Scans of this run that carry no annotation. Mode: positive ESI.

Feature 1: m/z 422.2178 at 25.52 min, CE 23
# MZ,abundance
66.966,63
74.950,66
75.042,59
103.995,60
177.981,70
191.220,75
228.964,100

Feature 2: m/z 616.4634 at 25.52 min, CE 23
# MZ,abundance
153.971,60
192.093,59
202.089,100
346.398,54

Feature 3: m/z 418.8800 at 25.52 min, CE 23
# MZ,abundance
67.038,56
160.797,55
166.991,54
202.089,100
391.809,58

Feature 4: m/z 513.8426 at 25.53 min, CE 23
# MZ,abundance
68.951,46
178.993,52
202.089,100
228.963,59
236.069,55
445.924,51

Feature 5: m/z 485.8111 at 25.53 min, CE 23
# MZ,abundance
71.084,99
75.082,100
126.161,89
163.074,85
409.169,100

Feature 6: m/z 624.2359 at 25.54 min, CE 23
# MZ,abundance
85.026,49
112.025,61
114.865,53
134.080,51
168.144,52
202.090,100
314.141,65
444.306,68

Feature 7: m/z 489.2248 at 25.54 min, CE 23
# MZ,abundance
84.087,5
202.089,12
231.760,6
390.322,6
489.224,100

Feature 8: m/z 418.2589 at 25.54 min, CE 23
# MZ,abundance
53.941,88
62.016,87
88.978,100
127.062,73
192.891,77
293.859,75
307.820,93

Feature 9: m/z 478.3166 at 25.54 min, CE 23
# MZ,abundance
105.972,94
131.916,81
142.079,73
197.019,100

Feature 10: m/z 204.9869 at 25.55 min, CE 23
# MZ,abundance
88.978,28
90.021,12
165.104,11
204.987,100

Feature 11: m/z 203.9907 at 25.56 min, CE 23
# MZ,abundance
92.102,12
110.113,12
130.891,12
142.974,13
203.991,100

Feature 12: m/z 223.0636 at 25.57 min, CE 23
# MZ,abundance
70.984,15
144.185,17
202.090,33
223.063,100

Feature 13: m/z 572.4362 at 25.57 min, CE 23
# MZ,abundance
88.978,100
126.847,90
204.256,77
213.094,82
224.179,80
459.983,90

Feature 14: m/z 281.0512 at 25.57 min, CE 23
# MZ,abundance
82.028,20
95.108,21
105.053,18
228.966,100
281.051,58

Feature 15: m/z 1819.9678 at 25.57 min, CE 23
# MZ,abundance
186.028,93
206.769,94
213.562,100
354.295,88
355.764,89
390.953,86
476.257,94
604.408,92
1691.600,91

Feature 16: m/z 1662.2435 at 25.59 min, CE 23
# MZ,abundance
174.814,72
177.635,70
192.550,89
432.528,74
514.960,100
543.499,79
678.411,88
801.640,96
1012.523,88
1213.652,77

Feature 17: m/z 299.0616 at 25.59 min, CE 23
# MZ,abundance
57.022,71
66.910,79
108.083,90
126.064,77
225.128,100
236.003,75
299.061,98

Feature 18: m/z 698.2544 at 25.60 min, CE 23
# MZ,abundance
88.978,56
149.874,46
202.089,100
285.007,51
549.736,52
615.458,55

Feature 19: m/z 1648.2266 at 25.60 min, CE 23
# MZ,abundance
202.089,100
297.419,51
460.625,51
475.299,50
648.781,62
859.550,61
1123.110,59
1150.646,54

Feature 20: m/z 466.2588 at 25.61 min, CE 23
# MZ,abundance
97.946,78
105.937,68
154.202,70
228.961,100
228.973,100
437.684,69

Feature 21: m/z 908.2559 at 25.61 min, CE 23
# MZ,abundance
99.114,81
113.868,73
194.134,79
367.437,74
429.089,100
487.183,84
683.049,77
699.277,95
820.310,84

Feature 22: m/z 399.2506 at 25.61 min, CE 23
# MZ,abundance
56.611,89
59.670,100
85.829,100
116.490,98
145.900,98

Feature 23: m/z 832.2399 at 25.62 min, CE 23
# MZ,abundance
221.084,20
225.045,8
239.095,14
281.051,15
299.061,25
355.071,100
359.028,18
415.036,14
429.090,22
518.412,9
558.042,11
656.076,10

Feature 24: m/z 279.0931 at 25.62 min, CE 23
# MZ,abundance
67.030,6
116.050,7
211.772,6
223.892,5
228.958,15
228.974,16
279.093,100

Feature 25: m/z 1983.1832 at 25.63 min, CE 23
# MZ,abundance
161.273,29
228.972,100
261.775,35
273.057,30
312.406,31
402.775,26
458.306,31
645.284,29
685.046,28
1567.402,34

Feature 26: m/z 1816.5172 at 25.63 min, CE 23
# MZ,abundance
191.132,21
202.024,22
202.078,100
220.803,20
236.733,20
249.209,22
270.149,23
302.300,21
393.640,21
397.095,21
936.536,22
1036.087,23

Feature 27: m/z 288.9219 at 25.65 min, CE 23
# MZ,abundance
113.038,18
185.861,18
198.910,19
202.078,100
203.080,19
220.935,41
228.964,23

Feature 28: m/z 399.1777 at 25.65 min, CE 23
# MZ,abundance
66.935,2
89.952,2
202.078,14
228.965,3
399.178,100

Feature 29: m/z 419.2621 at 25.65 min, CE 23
# MZ,abundance
93.900,14
117.091,12
138.858,16
163.873,13
202.078,100
203.082,18
228.960,29
228.974,27
233.769,17
261.119,13
264.321,15

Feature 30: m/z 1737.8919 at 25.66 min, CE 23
# MZ,abundance
150.706,22
186.897,27
202.078,100
203.082,32
251.442,21
254.310,24
258.803,24
452.012,29
467.710,32
561.317,25
601.653,20
997.070,24
1048.248,26

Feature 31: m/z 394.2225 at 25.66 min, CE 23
# MZ,abundance
90.941,14
162.919,13
202.078,100
203.842,17
268.796,13
350.369,13
368.329,15

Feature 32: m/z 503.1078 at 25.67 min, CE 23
# MZ,abundance
59.992,13
63.058,15
67.949,14
167.056,16
173.185,17
199.768,17
202.078,100
228.966,19
281.052,17
299.062,53
415.037,49
453.700,16
503.110,25

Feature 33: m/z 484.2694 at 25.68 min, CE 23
# MZ,abundance
70.906,32
88.978,31
102.981,31
228.969,41
242.830,32
272.720,32
484.275,100

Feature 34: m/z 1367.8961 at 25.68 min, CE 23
# MZ,abundance
202.089,100
235.986,65
331.943,67
1050.334,68

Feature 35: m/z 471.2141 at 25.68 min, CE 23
# MZ,abundance
180.939,20
200.194,19
387.401,19
471.214,100

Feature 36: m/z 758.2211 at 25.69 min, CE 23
# MZ,abundance
149.045,9
202.089,9
221.085,18
225.043,10
239.095,24
281.050,35
299.062,100
299.082,8
341.018,14
355.070,39
359.028,34
415.036,46
429.088,57
503.107,49

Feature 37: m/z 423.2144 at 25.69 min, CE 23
# MZ,abundance
51.005,5
66.960,5
71.908,5
76.874,6
152.947,5
162.156,5
202.089,8
298.171,5
423.214,100

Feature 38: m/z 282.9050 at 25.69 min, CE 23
# MZ,abundance
58.993,93
82.052,79
106.860,100
129.998,89
175.982,79
228.238,87
249.281,85

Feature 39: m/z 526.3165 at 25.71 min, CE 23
# MZ,abundance
72.576,23
77.593,22
90.222,21
98.279,21
153.445,25
202.089,52
226.337,24
228.964,100
336.313,23

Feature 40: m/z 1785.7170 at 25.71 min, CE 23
# MZ,abundance
192.172,60
202.089,100
204.507,50
240.901,50
497.779,59
513.004,63
1725.211,51

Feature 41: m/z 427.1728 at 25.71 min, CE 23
# MZ,abundance
56.027,17
75.017,20
98.957,19
114.913,22
176.795,18
229.761,17
266.128,20
427.174,100

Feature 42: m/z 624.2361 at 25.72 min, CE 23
# MZ,abundance
68.897,75
81.931,67
228.971,100
285.775,71
366.357,64

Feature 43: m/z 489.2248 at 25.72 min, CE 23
# MZ,abundance
60.049,5
89.958,5
107.122,5
228.963,8
286.182,6
400.984,8
489.225,100

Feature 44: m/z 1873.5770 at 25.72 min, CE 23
# MZ,abundance
164.497,88
187.201,93
355.406,86
458.696,96
982.490,94
982.619,91
1547.580,100

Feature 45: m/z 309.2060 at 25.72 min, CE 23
# MZ,abundance
53.919,95
155.018,96
209.255,99
263.018,100

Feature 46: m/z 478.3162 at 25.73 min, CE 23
# MZ,abundance
75.004,71
88.978,80
257.067,88
259.878,82
380.137,80
389.886,100
443.435,81

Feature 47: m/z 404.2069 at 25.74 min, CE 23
# MZ,abundance
91.093,19
92.052,20
168.924,23
196.826,20
228.962,100
258.114,22

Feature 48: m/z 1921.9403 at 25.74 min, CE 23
# MZ,abundance
304.477,71
411.623,76
530.834,71
777.141,90
1239.757,82
1474.865,100
1648.016,78
1724.649,84

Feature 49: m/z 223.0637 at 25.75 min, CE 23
# MZ,abundance
69.039,15
91.887,15
111.917,16
129.945,15
223.063,100

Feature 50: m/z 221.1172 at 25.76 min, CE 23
# MZ,abundance
52.014,4
90.974,5
90.977,19
221.117,100

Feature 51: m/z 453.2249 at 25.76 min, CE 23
# MZ,abundance
68.922,23
224.158,26
235.918,26
314.688,23
330.035,28
360.363,24
453.224,100

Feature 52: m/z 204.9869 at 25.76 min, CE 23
# MZ,abundance
60.885,11
88.978,16
133.073,8
143.022,8
204.987,100

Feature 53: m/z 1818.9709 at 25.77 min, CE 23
# MZ,abundance
158.722,72
228.745,67
238.078,70
275.119,65
281.545,65
367.552,67
373.949,82
401.361,73
456.736,72
463.061,67
608.030,77
868.690,79
1018.839,79
1147.904,100

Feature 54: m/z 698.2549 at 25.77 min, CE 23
# MZ,abundance
118.838,80
127.039,72
482.949,87
683.379,100

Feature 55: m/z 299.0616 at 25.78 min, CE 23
# MZ,abundance
50.072,40
51.033,43
60.935,38
62.036,39
64.975,47
72.929,49
86.029,52
157.071,52
225.128,100
299.062,49

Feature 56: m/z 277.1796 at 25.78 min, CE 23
# MZ,abundance
108.054,7
277.180,100

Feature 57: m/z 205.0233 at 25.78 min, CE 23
# MZ,abundance
66.045,6
124.146,7
131.950,7
205.023,100

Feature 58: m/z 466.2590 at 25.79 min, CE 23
# MZ,abundance
81.990,86
95.977,78
188.807,75
228.971,100

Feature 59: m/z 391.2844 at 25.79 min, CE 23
# MZ,abundance
81.793,82
88.597,97
122.496,92
124.672,100
129.530,88
134.189,100
142.401,90
148.317,92
226.692,93
295.799,82
350.109,79
354.889,86

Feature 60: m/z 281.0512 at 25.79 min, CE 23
# MZ,abundance
50.980,35
97.062,37
195.144,42
202.090,80
214.268,43
228.963,90
231.787,37
281.052,100

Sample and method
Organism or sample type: Homo sapiens
Mass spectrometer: Thermo Orbitrap Exploris 240
Sample: material: cultured fibroblast cells; strain: HFF-hTERT fibroblasts; time: 24 hours post infection; treatment: mock infection; chromatography: Reversed phase; Phenomenex Kinetex C18 (100 x 2.1mm,2.6um)
Study: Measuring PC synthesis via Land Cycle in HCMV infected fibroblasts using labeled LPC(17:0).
